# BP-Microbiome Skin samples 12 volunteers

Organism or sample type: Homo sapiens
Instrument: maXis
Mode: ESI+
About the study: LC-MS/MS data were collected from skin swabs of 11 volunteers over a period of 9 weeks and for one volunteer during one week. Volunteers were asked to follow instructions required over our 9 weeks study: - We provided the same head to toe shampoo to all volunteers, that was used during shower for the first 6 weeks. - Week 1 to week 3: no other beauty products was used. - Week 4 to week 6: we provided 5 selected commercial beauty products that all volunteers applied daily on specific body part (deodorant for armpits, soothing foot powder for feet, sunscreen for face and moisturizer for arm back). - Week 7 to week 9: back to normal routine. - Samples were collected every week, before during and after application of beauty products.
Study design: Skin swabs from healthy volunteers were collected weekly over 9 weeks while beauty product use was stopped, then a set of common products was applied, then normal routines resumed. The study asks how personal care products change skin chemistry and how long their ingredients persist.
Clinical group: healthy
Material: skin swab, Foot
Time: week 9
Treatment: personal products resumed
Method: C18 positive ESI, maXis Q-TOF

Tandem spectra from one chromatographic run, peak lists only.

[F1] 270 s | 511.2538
# dominant (above 25% of base peak)
83.087; 99.043; 131.075; 145.100; 199.076; 253.128; 260.095; 271.087; 304.941; 321.158; 367.016; 369.205; 398.175; 417.163; 477.210; 498.500; 509.294; 509.344

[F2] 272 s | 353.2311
# intermediate (5-25%)
111.079; 114.886; 121.101; 125.059; 130.983; 137.056; 139.035; 266.956; 309.086; 329.956; 335.136
# dominant (above 25% of base peak)
255.207; 269.153; 333.181; 351.221; 353.233

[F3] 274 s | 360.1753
# dominant (above 25% of base peak)
105.032; 135.120; 136.078; 163.077; 164.074; 173.112; 183.105; 227.121; 232.093; 274.976; 279.195; 291.203; 309.222; 309.250; 323.145; 333.076; 341.245; 343.234

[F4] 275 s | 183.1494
# intermediate (5-25%)
85.061; 101.881; 123.963
# dominant (above 25% of base peak)
79.053; 116.070; 125.061; 141.956; 143.955; 156.140; 159.974; 163.044; 165.134; 183.146

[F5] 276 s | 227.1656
# intermediate (5-25%)
163.112
# dominant (above 25% of base peak)
108.915; 109.106; 114.093; 119.049; 121.105; 127.108; 133.101; 168.989; 209.156; 211.189

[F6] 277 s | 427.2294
# dominant (above 25% of base peak)
114.091; 140.068; 158.109; 187.075; 188.972; 202.119; 229.080; 259.160; 273.176; 287.113; 309.205; 356.955; 357.094; 363.221; 395.284; 410.067; 425.269; 427.229

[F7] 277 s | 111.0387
# dominant (above 25% of base peak)
79.020; 87.001; 88.022; 96.010; 99.012; 111.041

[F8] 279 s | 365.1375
# intermediate (5-25%)
122.846
# dominant (above 25% of base peak)
93.053; 123.082; 145.103; 151.095; 157.992; 168.073; 229.201; 253.910; 286.107; 286.214; 299.130; 301.835; 307.146; 322.220; 329.202; 363.146; 363.369

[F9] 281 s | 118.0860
# intermediate (5-25%)
75.978
# dominant (above 25% of base peak)
118.087

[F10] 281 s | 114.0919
# minor (below 5%)
113.025; 114.027
# intermediate (5-25%)
113.898
# dominant (above 25% of base peak)
114.092

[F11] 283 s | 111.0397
# intermediate (5-25%)
99.592; 100.188
# dominant (above 25% of base peak)
90.524; 97.534; 98.511; 99.006; 99.533; 108.540; 109.035

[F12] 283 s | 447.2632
# dominant (above 25% of base peak)
136.078; 151.107; 189.115; 217.121; 219.150; 241.141; 259.159; 259.170; 272.953; 277.132; 321.158; 384.689; 387.029; 411.257; 427.212; 430.245; 431.247; 447.268

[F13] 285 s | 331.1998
# intermediate (5-25%)
165.124
# dominant (above 25% of base peak)
105.031; 138.131; 148.882; 149.061; 150.060; 156.946; 196.100; 242.188; 249.058; 270.165; 277.212; 291.967; 295.189; 314.266; 315.186; 316.150; 320.926

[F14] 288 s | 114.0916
# intermediate (5-25%)
87.090; 96.330; 97.265
# dominant (above 25% of base peak)
114.093

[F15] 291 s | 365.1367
# intermediate (5-25%)
121.068; 156.074; 257.157; 282.056
# dominant (above 25% of base peak)
110.080; 139.157; 187.135; 193.116; 202.114; 234.126; 234.957; 258.108; 266.174; 280.699; 307.275; 363.210; 363.251; 365.138

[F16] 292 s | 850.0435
# dominant (above 25% of base peak)
175.053; 186.130; 273.123; 282.176; 333.207; 370.738; 413.149; 471.119; 523.314; 577.596; 639.378; 667.057; 695.290; 743.798; 744.915; 802.214; 808.007; 847.502

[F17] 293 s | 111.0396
# intermediate (5-25%)
90.924
# dominant (above 25% of base peak)
79.018; 91.030; 97.032; 99.016; 100.033

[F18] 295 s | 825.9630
# dominant (above 25% of base peak)
86.097; 129.064; 245.890; 245.946; 271.035; 285.162; 290.102; 485.094; 517.220; 523.965; 581.943; 583.928; 614.970; 696.433; 752.716; 752.858; 781.333; 825.963

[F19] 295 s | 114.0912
# intermediate (5-25%)
93.007
# dominant (above 25% of base peak)
114.092

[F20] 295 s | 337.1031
# intermediate (5-25%)
140.066; 197.045; 318.151; 319.286; 323.199
# dominant (above 25% of base peak)
91.056; 97.925; 98.128; 135.000; 162.131; 229.089; 233.157; 276.981; 291.152; 295.145; 320.218; 335.221; 337.108

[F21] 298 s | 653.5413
# intermediate (5-25%)
95.085; 124.080; 154.096; 155.077; 157.086; 189.128; 198.104; 215.134; 299.364; 316.284; 335.216; 337.108; 339.272; 406.841; 465.111; 624.109; 642.821
# dominant (above 25% of base peak)
338.266

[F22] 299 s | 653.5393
# dominant (above 25% of base peak)
124.076; 140.069; 159.081; 177.111; 191.105; 227.117; 256.160; 293.218; 335.235; 338.268; 339.269; 339.302; 340.273; 355.189; 489.266; 616.331; 637.329; 651.261

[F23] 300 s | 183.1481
# intermediate (5-25%)
95.045; 98.974; 125.986; 155.079; 159.962; 160.972; 165.096; 183.147
# dominant (above 25% of base peak)
97.063; 144.000; 150.080; 156.137; 167.097

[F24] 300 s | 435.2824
# dominant (above 25% of base peak)
118.085; 139.051; 189.117; 220.063; 223.129; 255.013; 267.167; 279.232; 322.024; 389.229; 398.294; 416.238; 416.319; 418.264; 419.224; 433.148; 433.276; 435.288

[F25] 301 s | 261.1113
# intermediate (5-25%)
220.946; 243.158
# dominant (above 25% of base peak)
189.172; 209.160; 235.110; 261.112

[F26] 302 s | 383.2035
# intermediate (5-25%)
124.127; 140.084; 165.086; 167.100; 173.070; 185.134; 189.123; 275.078; 297.129; 324.118; 335.173; 341.238; 353.198; 359.258; 367.267
# dominant (above 25% of base peak)
114.095; 365.236; 383.201

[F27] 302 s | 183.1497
# dominant (above 25% of base peak)
106.942; 124.070; 140.042; 141.956; 148.894; 156.137; 156.175; 158.034; 168.083; 183.148

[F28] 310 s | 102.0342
# intermediate (5-25%)
93.088
# dominant (above 25% of base peak)
79.018; 88.025; 89.025; 94.051

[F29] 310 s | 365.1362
# intermediate (5-25%)
162.063; 268.169; 288.037; 303.294; 347.316; 363.214
# dominant (above 25% of base peak)
142.948; 167.066; 182.074; 209.770; 211.091; 277.169; 278.999; 298.865; 329.119; 346.990; 363.176; 365.136

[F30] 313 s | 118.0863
# intermediate (5-25%)
116.965
# dominant (above 25% of base peak)
118.087

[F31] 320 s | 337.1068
# intermediate (5-25%)
111.077; 175.161; 189.925; 193.127; 218.136; 236.875; 251.187; 259.198; 275.095; 288.969; 301.086; 319.088; 325.146; 335.177
# dominant (above 25% of base peak)
264.128; 335.228; 335.279; 337.104

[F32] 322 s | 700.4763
# dominant (above 25% of base peak)
141.089; 182.189; 191.107; 200.940; 248.980; 250.250; 268.262; 286.279; 291.044; 438.198; 440.214; 440.953; 617.339; 628.382; 637.073; 650.399; 665.481; 700.482

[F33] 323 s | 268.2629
# intermediate (5-25%)
125.093
# dominant (above 25% of base peak)
85.100; 115.959; 131.084; 136.078; 196.953; 200.917; 210.863; 224.145; 228.918; 238.254; 248.099; 251.249; 254.090; 257.125

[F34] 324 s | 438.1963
# dominant (above 25% of base peak)
108.089; 114.097; 120.996; 142.130; 174.835; 205.035; 209.158; 220.143; 239.175; 336.211; 342.245; 395.909; 402.682; 403.237; 403.281; 409.162; 436.281; 438.199

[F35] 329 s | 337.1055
# minor (below 5%)
325.741
# intermediate (5-25%)
225.126; 269.717; 292.246; 319.237; 321.921; 331.829; 335.187; 335.192
# dominant (above 25% of base peak)
146.096; 191.179; 285.153; 286.931; 319.194; 330.288; 335.220; 337.109

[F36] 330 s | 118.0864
# intermediate (5-25%)
118.036
# dominant (above 25% of base peak)
118.086

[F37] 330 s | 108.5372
# dominant (above 25% of base peak)
97.512; 98.510

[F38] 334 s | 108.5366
# intermediate (5-25%)
99.529
# dominant (above 25% of base peak)
98.513; 105.015

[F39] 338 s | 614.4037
# intermediate (5-25%)
113.097; 197.098; 209.123; 211.201; 227.124; 252.269; 264.267; 273.126; 284.283; 302.913; 313.128; 337.109; 447.076; 612.369
# dominant (above 25% of base peak)
282.279; 283.278; 300.289; 301.295

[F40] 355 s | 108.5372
# dominant (above 25% of base peak)
95.033; 97.516; 98.511

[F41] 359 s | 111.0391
# intermediate (5-25%)
79.014
# dominant (above 25% of base peak)
97.028; 99.014; 100.033

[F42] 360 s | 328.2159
# intermediate (5-25%)
283.169
# dominant (above 25% of base peak)
169.190; 193.124; 205.155; 231.232; 232.241; 246.068; 248.271; 249.259; 274.189; 277.226; 283.279; 295.234; 310.325; 311.165; 311.253; 326.244; 326.327

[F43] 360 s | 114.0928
# intermediate (5-25%)
96.084
# dominant (above 25% of base peak)
114.093

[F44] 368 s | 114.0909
# intermediate (5-25%)
91.541
# dominant (above 25% of base peak)
114.091

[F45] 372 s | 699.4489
# intermediate (5-25%)
163.077; 189.131; 200.892; 217.080; 249.061; 253.115; 310.314; 324.923; 329.328; 332.213; 377.255; 408.973; 511.328; 558.094; 616.346; 663.396
# dominant (above 25% of base peak)
312.187; 699.445

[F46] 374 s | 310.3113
# intermediate (5-25%)
228.163; 291.162; 292.290; 292.718; 306.930
# dominant (above 25% of base peak)
114.087; 135.046; 137.094; 184.102; 193.166; 243.899; 263.902; 274.084; 277.220; 291.186; 291.872; 292.249; 310.314

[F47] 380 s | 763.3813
# intermediate (5-25%)
184.080; 203.051; 221.141; 248.130; 268.097; 284.280; 349.153; 399.119; 400.256; 434.046; 435.099; 466.329; 564.226; 708.335
# dominant (above 25% of base peak)
341.267; 365.131; 421.233; 422.235

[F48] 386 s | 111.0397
# dominant (above 25% of base peak)
83.086; 88.022; 91.026; 97.026; 99.018; 100.027; 105.017; 109.023; 111.038

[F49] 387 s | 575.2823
# intermediate (5-25%)
109.066; 142.936; 193.041; 211.039; 262.099; 274.110; 279.165; 289.110; 299.181; 367.206; 371.167; 456.339; 514.804; 570.357; 572.695; 572.976; 573.328
# dominant (above 25% of base peak)
575.281

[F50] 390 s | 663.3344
# intermediate (5-25%)
125.028; 135.078; 224.146; 239.092; 263.156; 267.122; 318.183; 341.341; 383.206; 400.181; 402.889; 423.901; 444.320; 543.381; 561.387; 601.288; 661.448
# dominant (above 25% of base peak)
663.336

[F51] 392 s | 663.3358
# intermediate (5-25%)
123.122; 147.078; 158.970; 171.078; 177.108; 191.118; 211.048; 288.918; 319.215; 475.804; 543.381; 544.389; 563.416; 584.446; 587.167; 661.414
# dominant (above 25% of base peak)
383.212; 663.333

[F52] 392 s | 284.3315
# minor (below 5%)
95.093; 172.182; 223.087; 265.244
# intermediate (5-25%)
90.975; 93.067; 121.101; 131.061; 151.109; 195.182; 213.184; 233.133; 247.104; 247.242; 266.910; 281.025
# dominant (above 25% of base peak)
284.332

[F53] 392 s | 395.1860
# minor (below 5%)
116.143
# intermediate (5-25%)
120.083; 211.091; 227.158; 312.253; 351.165; 353.224; 359.273; 361.220; 361.269; 371.198; 375.249; 377.819; 386.086; 393.177
# dominant (above 25% of base peak)
395.186

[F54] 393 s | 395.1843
# intermediate (5-25%)
125.934; 195.121; 267.970; 293.177; 353.213; 359.239; 361.276; 369.415; 377.278; 393.210
# dominant (above 25% of base peak)
175.077; 199.115; 227.206; 274.287; 319.208; 355.095; 395.185

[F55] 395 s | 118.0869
# intermediate (5-25%)
79.593
# dominant (above 25% of base peak)
118.087

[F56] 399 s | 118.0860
# intermediate (5-25%)
118.139
# dominant (above 25% of base peak)
118.087

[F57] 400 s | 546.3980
# dominant (above 25% of base peak)
107.091; 125.090; 131.075; 153.088; 158.963; 210.056; 211.146; 247.204; 301.272; 335.202; 393.291; 408.809; 451.349; 489.223; 513.281; 529.372; 530.360; 546.393

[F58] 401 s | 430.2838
# dominant (above 25% of base peak)
127.077; 133.090; 151.094; 158.960; 165.127; 197.162; 226.943; 259.919; 313.157; 313.188; 329.707; 333.297; 334.305; 337.174; 346.235; 369.266; 392.743; 399.759

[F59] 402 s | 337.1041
# minor (below 5%)
255.737
# intermediate (5-25%)
176.070; 279.188; 319.223
# dominant (above 25% of base peak)
132.984; 147.114; 196.044; 277.020; 292.191; 300.259; 303.232; 318.296; 318.885; 320.161; 337.103

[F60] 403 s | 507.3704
# dominant (above 25% of base peak)
89.061; 99.119; 133.084; 169.190; 177.111; 199.129; 221.135; 230.159; 244.054; 258.252; 265.169; 266.170; 292.810; 313.745; 451.353; 497.852; 498.877; 499.350

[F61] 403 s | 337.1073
# intermediate (5-25%)
192.236; 313.079
# dominant (above 25% of base peak)
97.104; 127.149; 152.950; 286.877; 303.232; 319.077; 319.283; 321.268; 335.261; 335.333; 337.105

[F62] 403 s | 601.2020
# intermediate (5-25%)
135.113; 147.104; 155.104; 176.896; 184.061; 198.090; 231.116; 338.281; 356.280; 382.112; 422.253; 584.416
# dominant (above 25% of base peak)
133.087; 140.073; 177.124; 381.092; 542.070; 601.203

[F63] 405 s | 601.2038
# dominant (above 25% of base peak)
125.064; 173.081; 221.138; 239.151; 260.820; 271.159; 301.145; 301.272; 313.231; 345.105; 359.224; 383.191; 504.943; 533.156; 569.399; 593.926; 596.380; 601.208

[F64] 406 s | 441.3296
# dominant (above 25% of base peak)
90.065; 148.976; 173.151; 178.120; 205.123; 221.142; 257.245; 265.163; 317.198; 324.257; 340.204; 340.709; 341.210; 347.316; 348.718; 398.163; 433.314; 435.323

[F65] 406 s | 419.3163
# dominant (above 25% of base peak)
84.087; 85.104; 89.062; 90.059; 102.067; 113.136; 118.088; 243.151; 257.256; 318.194; 379.192; 403.284; 405.347; 410.803; 411.308; 411.797; 413.286; 417.220

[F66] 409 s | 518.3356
# dominant (above 25% of base peak)
89.058; 119.088; 133.085; 193.141; 209.112; 219.109; 301.176; 301.711; 320.677; 417.232; 421.029; 421.353; 438.383; 453.793; 483.374; 510.003; 515.375; 516.307

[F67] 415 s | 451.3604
# dominant (above 25% of base peak)
89.061; 97.069; 133.085; 164.933; 177.112; 244.088; 247.144; 283.176; 284.169; 304.701; 337.265; 339.107; 345.185; 345.300; 404.674; 407.342; 419.973; 440.326

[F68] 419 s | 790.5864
# intermediate (5-25%)
295.083; 475.002; 646.055; 728.469
# dominant (above 25% of base peak)
126.062; 131.068; 133.088; 134.103; 175.108; 325.264; 327.883; 358.211; 387.294; 425.220; 634.071; 753.479; 787.501; 790.591

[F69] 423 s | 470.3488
# dominant (above 25% of base peak)
89.060; 117.092; 124.105; 133.085; 146.089; 147.116; 158.960; 161.098; 161.119; 177.113; 221.142; 252.164; 265.161; 342.769; 416.254; 461.838; 462.341; 465.299

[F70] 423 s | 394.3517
# intermediate (5-25%)
133.087; 166.899; 233.087; 273.051
# dominant (above 25% of base peak)
89.062; 90.977; 127.070; 128.024; 153.093; 167.035; 195.125; 244.054; 283.266; 334.922; 353.299; 368.865; 377.324; 394.346

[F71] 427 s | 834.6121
# intermediate (5-25%)
221.139; 255.245; 315.352; 316.299; 357.241; 516.267; 519.855; 717.421; 807.988; 832.401
# dominant (above 25% of base peak)
89.057; 113.133; 133.090; 175.095; 177.112; 178.115; 819.615; 834.615

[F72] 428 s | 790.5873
# intermediate (5-25%)
113.135; 117.089; 131.068; 133.087; 183.214; 221.149; 225.150; 297.166; 497.386; 536.199; 536.595; 601.132; 687.517; 699.253; 773.549; 787.396
# dominant (above 25% of base peak)
177.110; 790.583

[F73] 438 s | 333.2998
# intermediate (5-25%)
271.968; 313.308; 316.126
# dominant (above 25% of base peak)
85.025; 89.060; 97.014; 133.085; 149.059; 151.097; 152.096; 272.877; 272.933; 277.100; 279.168; 314.830; 319.286; 331.311; 333.304

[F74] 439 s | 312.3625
# minor (below 5%)
96.920; 107.973; 110.053; 158.965; 195.174; 197.846; 198.087; 203.076; 221.153; 221.830; 243.930; 251.234; 251.943; 262.296; 293.147; 297.280; 310.338
# dominant (above 25% of base peak)
312.363
